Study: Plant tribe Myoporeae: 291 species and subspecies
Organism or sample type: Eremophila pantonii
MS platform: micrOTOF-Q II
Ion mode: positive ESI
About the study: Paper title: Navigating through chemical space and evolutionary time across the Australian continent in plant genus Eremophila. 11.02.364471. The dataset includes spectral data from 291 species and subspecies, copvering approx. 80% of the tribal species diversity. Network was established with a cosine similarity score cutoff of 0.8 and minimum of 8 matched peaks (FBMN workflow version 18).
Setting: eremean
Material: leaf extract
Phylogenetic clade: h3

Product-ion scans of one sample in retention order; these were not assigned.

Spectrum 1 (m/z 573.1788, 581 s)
# M 5-20%
307.109 / 289.108 / 249.076 / 231.062 / 186.085 / 178.056 / 177.053 / 168.073 / 149.056 / 145.049 / 97.027 / 95.087
# S 20-50%
267.082 / 163.039 / 105.035
# VS >50%
185.081 / 167.071

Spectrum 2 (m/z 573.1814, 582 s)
# W <5%
375.310 / 150.062
# M 5-20%
391.100 / 308.135 / 307.115 / 289.168 / 289.100 / 267.086 / 253.204 / 249.074 / 186.084 / 178.062 / 177.054 / 168.074 / 163.036 / 137.064 / 127.033 / 123.045 / 97.028 / 85.025
# S 20-50%
105.033
# VS >50%
185.080 / 167.071

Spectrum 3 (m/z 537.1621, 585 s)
# W <5%
398.106 / 397.129 / 364.210 / 357.858 / 241.143 / 220.936 / 215.062 / 164.071 / 163.104 / 148.070 / 122.063
# M 5-20%
268.089 / 253.088 / 250.076 / 149.059 / 145.052 / 133.092 / 131.049 / 127.038 / 123.044 / 121.062 / 109.029 / 106.037 / 103.053 / 97.030 / 85.041 / 81.032
# S 20-50%
267.087 / 249.078
# VS >50%
105.033

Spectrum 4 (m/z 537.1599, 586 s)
# W <5%
231.066 / 122.067 / 93.069 / 85.029
# M 5-20%
268.088 / 253.083 / 250.079 / 149.058 / 145.049 / 131.049 / 123.044 / 121.066 / 109.029 / 106.037 / 103.056 / 97.029 / 77.038
# S 20-50%
267.087 / 127.040
# VS >50%
249.076 / 105.033

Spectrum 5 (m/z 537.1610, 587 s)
# W <5%
97.031
# M 5-20%
268.087 / 253.082 / 250.078 / 149.060 / 145.051 / 131.049 / 127.039 / 123.044 / 121.066 / 109.029 / 106.038 / 103.055 / 93.069 / 85.029
# S 20-50%
267.087 / 249.075
# VS >50%
105.034

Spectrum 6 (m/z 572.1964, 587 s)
# M 5-20%
295.076 / 269.097 / 268.088 / 254.089 / 250.076 / 207.062 / 185.081 / 177.059 / 167.065 / 150.064 / 145.045 / 132.054 / 127.042 / 123.041 / 122.064 / 109.028 / 103.053 / 97.028 / 85.032
# S 20-50%
121.065
# VS >50%
267.086 / 253.086 / 249.075 / 149.058 / 131.050 / 105.033

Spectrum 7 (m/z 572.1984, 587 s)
# W <5%
336.158 / 311.133 / 295.067 / 272.112 / 149.100 / 122.062
# M 5-20%
519.152 / 397.120 / 278.060 / 268.086 / 254.090 / 253.166 / 250.089 / 231.066 / 177.057 / 167.066 / 150.063 / 145.047 / 132.053 / 127.040 / 123.043 / 109.026 / 106.035 / 79.053
# S 20-50%
271.095 / 121.064 / 103.055
# VS >50%
267.085 / 253.086 / 249.075 / 149.059 / 131.050 / 105.034

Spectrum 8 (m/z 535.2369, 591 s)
# W <5%
397.149 / 106.034 / 93.071 / 77.038
# M 5-20%
253.085 / 250.077 / 149.059 / 145.052 / 131.048 / 127.039 / 125.097 / 123.046 / 121.065 / 109.029 / 103.057 / 97.028 / 85.026
# S 20-50%
267.086 / 143.106
# VS >50%
249.075 / 105.033

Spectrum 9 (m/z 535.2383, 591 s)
# W <5%
379.117 / 251.158 / 231.053 / 211.079 / 145.053 / 144.105 / 106.038 / 85.027
# M 5-20%
253.093 / 250.080 / 149.058 / 127.039 / 125.097 / 123.046 / 121.067 / 109.030 / 103.050 / 97.031 / 93.068
# S 20-50%
267.087 / 249.074 / 143.106 / 131.047
# VS >50%
105.033

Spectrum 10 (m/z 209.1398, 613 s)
# W <5%
173.140 / 163.154 / 123.077 / 119.079 / 97.062 / 95.052 / 82.074
# M 5-20%
191.143 / 152.116 / 149.133 / 149.094 / 148.089 / 139.110 / 134.104 / 131.084 / 125.093 / 124.120 / 121.102 / 110.068 / 109.100 / 95.087 / 91.056 / 83.084 / 83.048 / 79.055 / 69.071 / 67.053
# S 20-50%
123.117 / 105.070 / 93.070 / 71.049
# VS >50%
151.112 / 133.102 / 109.064 / 107.086 / 81.070

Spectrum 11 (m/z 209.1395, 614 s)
# W <5%
163.152 / 137.101 / 111.087 / 72.048
# M 5-20%
191.146 / 152.152 / 152.119 / 149.095 / 139.112 / 131.084 / 125.098 / 123.079 / 119.086 / 110.068 / 109.098 / 108.095 / 97.064 / 95.085 / 83.084 / 83.051 / 82.070 / 71.051 / 67.054 / 59.050
# S 20-50%
151.112 / 121.100 / 105.068 / 93.072 / 91.054 / 79.054 / 69.068
# VS >50%
133.102 / 123.116 / 109.065 / 107.086 / 81.069

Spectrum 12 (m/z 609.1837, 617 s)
# W <5%
457.123 / 456.144 / 263.084 / 245.091 / 235.234 / 233.092 / 165.050 / 137.061
# M 5-20%
455.132 / 293.094 / 213.091 / 181.048 / 177.050 / 164.046 / 132.056
# VS >50%
163.040 / 131.048

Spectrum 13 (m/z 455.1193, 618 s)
# M 5-20%
199.126 / 173.131 / 164.046 / 132.058 / 131.132 / 103.052
# VS >50%
163.039 / 131.048

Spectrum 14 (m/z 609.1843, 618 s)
# W <5%
456.201 / 265.115 / 263.096 / 249.082 / 177.053 / 149.058 / 103.057
# M 5-20%
455.134 / 293.102 / 275.083 / 164.042
# VS >50%
163.038 / 131.048

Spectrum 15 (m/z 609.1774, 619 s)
# W <5%
293.102 / 275.092 / 197.062 / 165.054 / 137.059
# M 5-20%
455.133 / 164.040 / 149.057
# VS >50%
163.039 / 131.049

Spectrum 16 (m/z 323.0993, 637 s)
# M 5-20%
179.044 / 178.057 / 149.053 / 123.044 / 69.032
# S 20-50%
145.029
# VS >50%
177.055

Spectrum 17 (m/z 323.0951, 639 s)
# W <5%
227.117 / 199.112 / 191.073 / 179.055 / 149.088 / 149.063 / 146.029 / 117.034 / 111.055 / 95.092 / 89.041
# M 5-20%
178.058 / 83.043
# S 20-50%
145.028
# VS >50%
177.054

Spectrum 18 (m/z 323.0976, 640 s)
# W <5%
161.082 / 146.031
# M 5-20%
178.060 / 149.054 / 117.032
# S 20-50%
145.030
# VS >50%
177.054

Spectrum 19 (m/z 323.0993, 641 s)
# W <5%
146.030 / 89.039
# M 5-20%
178.057 / 117.034
# S 20-50%
145.028
# VS >50%
177.054

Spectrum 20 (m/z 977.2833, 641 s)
# W <5%
306.106
# M 5-20%
324.115 / 305.099 / 177.055
# VS >50%
323.111

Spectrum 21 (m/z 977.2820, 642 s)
# W <5%
306.096
# M 5-20%
324.118 / 305.104 / 177.055
# VS >50%
323.113

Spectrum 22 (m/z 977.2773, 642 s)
# W <5%
325.105
# M 5-20%
324.120 / 305.100 / 177.055
# VS >50%
323.111

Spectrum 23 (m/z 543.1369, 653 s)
# M 5-20%
270.179 / 167.105 / 153.053 / 122.107 / 119.085 / 109.058 / 99.051 / 93.069
# S 20-50%
149.094
# VS >50%
121.100

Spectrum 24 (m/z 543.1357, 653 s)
# W <5%
311.249 / 127.040 / 125.086 / 120.110 / 120.089 / 91.059
# M 5-20%
293.133 / 290.200 / 153.055 / 150.095 / 122.108 / 121.025 / 93.070
# S 20-50%
149.096 / 119.085
# VS >50%
121.100

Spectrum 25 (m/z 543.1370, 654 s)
# W <5%
363.108 / 311.148 / 309.112 / 281.157 / 187.129 / 121.045 / 111.042
# M 5-20%
293.130 / 167.110 / 153.053 / 150.098 / 127.038 / 122.105 / 106.076 / 93.071
# S 20-50%
149.095 / 119.086
# VS >50%
121.101

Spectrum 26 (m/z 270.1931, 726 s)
# M 5-20%
235.175 / 217.156 / 199.150 / 189.163 / 161.107 / 157.104 / 147.115 / 139.109 / 137.097 / 135.080 / 123.082 / 122.104 / 105.067 / 97.061 / 83.085 / 83.051 / 82.074 / 79.052 / 69.069 / 67.053
# S 20-50%
177.126 / 175.148 / 159.114 / 135.116 / 133.104 / 127.077 / 109.064 / 107.088 / 99.044 / 95.084 / 93.070
# VS >50%
121.102 / 119.085 / 109.100 / 85.064 / 81.069

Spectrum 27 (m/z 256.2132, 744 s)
# M 5-20%
204.181 / 201.156 / 178.173 / 162.139 / 160.127 / 159.120 / 149.126 / 136.118 / 135.110 / 123.118 / 121.105 / 110.104 / 109.101 / 93.070 / 91.050 / 83.086 / 83.052 / 82.073 / 79.055 / 77.038 / 69.070
# S 20-50%
148.118 / 133.103 / 119.085 / 107.085 / 105.070 / 95.086
# VS >50%
203.180 / 161.129 / 147.116 / 81.069

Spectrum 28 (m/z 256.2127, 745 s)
# W <5%
188.163 / 177.161 / 171.104 / 159.114 / 117.068
# M 5-20%
204.178 / 195.091 / 160.121 / 148.117 / 146.105 / 145.101 / 135.117 / 134.104 / 133.104 / 123.115 / 121.100 / 109.101 / 108.087 / 107.084 / 93.072 / 91.054 / 83.082 / 82.073 / 69.069
# S 20-50%
161.131 / 119.085 / 105.070 / 95.087
# VS >50%
203.180 / 147.117 / 81.069

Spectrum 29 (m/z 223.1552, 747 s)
# M 5-20%
203.186 / 160.122 / 159.118 / 148.120 / 146.102 / 145.100 / 137.131 / 135.120 / 134.103 / 133.100 / 131.084 / 123.115 / 122.103 / 120.090 / 106.072 / 97.064 / 96.088 / 92.056 / 91.055 / 83.086 / 82.072 / 71.050 / 70.072 / 67.054
# S 20-50%
161.130 / 121.102 / 109.101 / 107.086 / 93.069 / 79.054 / 69.069
# VS >50%
147.116 / 119.085 / 105.069 / 95.086 / 81.070

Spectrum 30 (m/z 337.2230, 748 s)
# M 5-20%
256.214 / 187.151 / 175.076 / 161.134 / 161.065 / 157.098 / 147.113 / 143.087 / 119.084 / 117.072 / 109.104 / 105.069
# S 20-50%
284.206 / 265.195 / 245.154 / 231.136 / 227.140 / 201.127 / 199.150 / 199.112 / 189.089 / 173.132 / 131.085 / 129.073 / 121.101 / 107.086 / 95.085 / 91.053 / 81.070
# VS >50%
301.218 / 283.206 / 255.211 / 217.120 / 185.135 / 171.117 / 145.098

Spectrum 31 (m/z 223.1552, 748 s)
# M 5-20%
175.151 / 163.145 / 162.136 / 160.126 / 159.116 / 148.118 / 139.119 / 135.118 / 134.098 / 125.101 / 123.079 / 120.082 / 117.071 / 109.101 / 108.095 / 96.088 / 92.057 / 91.054 / 83.085 / 82.073 / 71.047 / 67.053
# S 20-50%
161.134 / 145.101 / 137.132 / 133.104 / 121.100 / 107.086 / 93.071 / 79.054 / 69.069
# VS >50%
147.116 / 119.084 / 105.070 / 95.084 / 81.069

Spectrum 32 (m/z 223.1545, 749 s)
# M 5-20%
165.130 / 162.136 / 161.129 / 160.126 / 159.114 / 149.126 / 148.124 / 137.134 / 135.120 / 133.102 / 131.084 / 123.117 / 123.079 / 122.105 / 120.088 / 108.089 / 106.074 / 96.088 / 94.078 / 91.053 / 83.085 / 82.074 / 71.047
# S 20-50%
145.106 / 121.102 / 119.086 / 109.101 / 107.085 / 95.085 / 93.070 / 79.053 / 69.070 / 67.053
# VS >50%
147.117 / 105.071 / 81.069

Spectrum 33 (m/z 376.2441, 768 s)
# M 5-20%
358.293 / 303.185 / 294.192 / 275.176 / 125.065 / 84.081
# S 20-50%
358.237 / 293.193 / 209.127
# VS >50%
302.181 / 292.197

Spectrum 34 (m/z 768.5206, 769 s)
# W <5%
387.204
# M 5-20%
378.255
# S 20-50%
394.287 / 377.256
# VS >50%
393.285 / 376.259

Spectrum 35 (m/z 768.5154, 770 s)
# W <5%
395.292
# M 5-20%
377.260
# S 20-50%
394.280 / 393.282
# VS >50%
376.258

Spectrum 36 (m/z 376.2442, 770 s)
# M 5-20%
359.245 / 294.191 / 275.217 / 275.172 / 219.133 / 218.126 / 210.109 / 208.137 / 63.075 / 57.072
# S 20-50%
358.251 / 303.186 / 209.127
# VS >50%
302.186 / 293.187 / 292.201

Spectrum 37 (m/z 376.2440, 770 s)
# M 5-20%
359.247 / 358.240 / 343.227 / 294.184 / 210.113 / 208.144 / 57.070
# S 20-50%
303.189 / 275.173
# VS >50%
302.186 / 293.185 / 292.196 / 209.126

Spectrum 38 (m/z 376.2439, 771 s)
# W <5%
126.072
# M 5-20%
359.254 / 348.252 / 303.188 / 294.195 / 275.175 / 219.108 / 218.129 / 208.147
# S 20-50%
358.248 / 209.130
# VS >50%
302.185 / 293.188 / 292.205

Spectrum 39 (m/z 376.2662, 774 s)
# W <5%
359.277 / 304.183 / 302.313 / 294.190 / 275.279 / 241.763 / 219.129 / 126.057 / 125.072
# M 5-20%
358.248 / 275.176 / 218.125 / 210.113 / 208.156 / 85.066
# S 20-50%
303.191 / 293.185 / 209.126
# VS >50%
302.185 / 292.198

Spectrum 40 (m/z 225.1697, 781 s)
# M 5-20%
207.184 / 190.163 / 189.163 / 168.142 / 167.150 / 150.139 / 147.123 / 140.011 / 133.133 / 125.093 / 119.084 / 96.067 / 94.070 / 91.055 / 83.058 / 79.057 / 77.037 / 69.070
# S 20-50%
133.100 / 123.117 / 121.103 / 111.079 / 109.101 / 105.067 / 95.084 / 83.085 / 71.048 / 67.052
# VS >50%
149.132 / 107.085 / 93.070 / 81.070
